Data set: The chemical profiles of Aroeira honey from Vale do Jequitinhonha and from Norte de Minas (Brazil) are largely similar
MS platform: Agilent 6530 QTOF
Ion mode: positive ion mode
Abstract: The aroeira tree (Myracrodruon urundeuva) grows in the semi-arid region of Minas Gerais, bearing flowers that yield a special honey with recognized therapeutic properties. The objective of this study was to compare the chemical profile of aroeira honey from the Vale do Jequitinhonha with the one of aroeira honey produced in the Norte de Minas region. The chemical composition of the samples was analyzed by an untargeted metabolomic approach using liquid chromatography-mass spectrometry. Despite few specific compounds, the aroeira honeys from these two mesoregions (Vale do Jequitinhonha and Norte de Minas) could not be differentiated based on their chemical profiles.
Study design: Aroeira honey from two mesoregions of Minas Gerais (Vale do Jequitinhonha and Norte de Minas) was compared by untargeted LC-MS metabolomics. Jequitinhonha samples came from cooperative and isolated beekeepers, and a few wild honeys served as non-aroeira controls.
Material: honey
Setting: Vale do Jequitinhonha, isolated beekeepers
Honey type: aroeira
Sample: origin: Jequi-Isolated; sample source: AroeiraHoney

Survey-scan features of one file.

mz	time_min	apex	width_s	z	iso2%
112.956	5.17	1.7e3	17	-	-
233.136	5.17	1.1e3	15	-	-
303.149	5.17	9.6e2	17	-	-
106.971	5.18	9.2e2	5	-	-
161.062	5.19	1.9e3	19	-	-
382.151	5.20	1.2e3	5	-	-
179.071	5.20	9.3e2	16	-	-
258.134	5.20	2.5e3	23	-	-
175.920	5.20	1.6e3	18	-	-
100.933	5.21	1.8e3	21	-	-
120.907	5.21	9.5e2	10	-	-
122.965	5.22	1.5e3	8	-	-
136.061	5.22	1.3e3	4	-	-
189.066	5.22	1.2e3	7	-	-
250.087	5.23	9.9e2	22	-	-
109.944	5.24	1.4e3	3	-	-
194.119	5.24	1.2e3	14	-	-
234.908	5.24	9.7e2	23	-	-
109.102	5.25	1.4e3	3	-	-
248.149	5.25	1.4e3	17	-	-
107.070	5.25	9.2e2	14	-	-
506.187	5.26	3.3e3	13	1	-
121.030	5.26	2.8e3	20	-	-
142.951	5.26	9.5e2	9	-	-
488.177	5.26	1.0e3	8	-	-
316.991	5.27	1.1e3	3	-	-
111.044	5.27	9.8e2	9	-	-
193.930	5.30	1.5e3	62	-	-
122.968	5.31	2.1e3	6	-	-
203.081	5.31	1.3e3	7	-	-
126.967	5.31	1.1e3	6	-	-
127.074	5.31	1.3e3	8	-	-
311.141	5.31	9.5e2	21	-	-
150.092	5.32	2.4e3	6	-	-
116.931	5.32	1.3e3	21	-	-
130.065	5.33	1.4e3	8	-	-
329.176	5.33	1.3e3	13	1	-
365.110	5.33	1.2e3	12	-	-
126.949	5.34	1.1e3	6	-	-
296.114	5.34	9.6e2	8	-	-
158.060	5.35	1.0e3	7	-	-
180.976	5.35	9.6e2	10	-	-
122.053	5.36	1.2e3	6	-	-
382.148	5.37	1.7e3	72	-	-
160.076	5.37	9.3e2	4	-	-
167.033	5.37	1.2e3	17	-	-
165.053	5.37	1.0e3	10	-	-
100.933	5.38	1.8e3	4	-	-
241.155	5.38	1.5e3	23	-	-
144.102	5.38	1.2e3	24	-	-
271.264	5.38	9.4e2	18	-	-
121.030	5.39	2.2e3	10	-	-
111.045	5.39	1.0e3	6	-	-
126.948	5.39	9.4e2	9	-	-
129.103	5.40	1.1e3	36	-	-
223.063	5.40	9.5e2	3	-	-
365.105	5.41	1.2e3	12	-	-
107.069	5.41	1.2e3	5	-	-
309.123	5.41	1.0e3	3	-	-
332.172	5.41	9.9e2	4	-	-
245.078	5.42	1.1e3	5	-	-
297.240	5.42	1.9e3	24	-	-
178.097	5.43	1.5e3	7	-	-
118.065	5.43	1.2e3	5	-	-
219.076	5.44	1.1e3	7	-	-
243.942	5.44	9.2e2	9	-	-
128.050	5.45	1.5e3	6	-	-
308.114	5.45	1.3e3	11	-	-
116.071	5.45	9.2e2	32	-	-
237.088	5.46	2.6e3	7	-	-
244.940	5.46	1.6e3	7	-	-
114.064	5.46	1.5e3	4	-	-
182.996	5.46	1.3e3	4	-	-
122.055	5.46	1.2e3	6	-	-
233.135	5.46	1.1e3	4	-	-
259.069	5.47	1.2e3	5	-	-
126.967	5.47	1.0e3	10	-	-
218.931	5.48	1.2e3	9	-	-
132.104	5.49	1.3e3	6	-	-
127.076	5.49	9.5e2	6	-	-
100.932	5.50	1.5e3	9	-	-
326.126	5.50	1.5e3	9	-	-
138.090	5.51	1.1e3	5	-	-
137.967	5.51	1.1e3	4	-	-
135.044	5.51	1.0e3	8	-	-
216.978	5.53	1.2e3	9	-	-
154.973	5.53	1.0e3	7	-	-
104.009	5.53	1.0e3	30	-	-
157.010	5.53	9.2e2	4	-	-
456.210	5.53	1.7e3	6	-	-
405.126	5.53	1.3e3	6	-	-
170.997	5.53	1.2e3	21	-	-
308.115	5.53	1.1e3	4	-	-
441.799	5.53	1.0e3	6	1	-
233.138	5.53	9.6e2	5	-	-
456.208	5.54	1.6e3	16	-	-
263.104	5.54	1.2e3	7	-	-
236.150	5.54	1.1e3	7	-	-
105.035	5.54	9.9e2	15	-	-
316.993	5.55	1.4e3	16	-	-
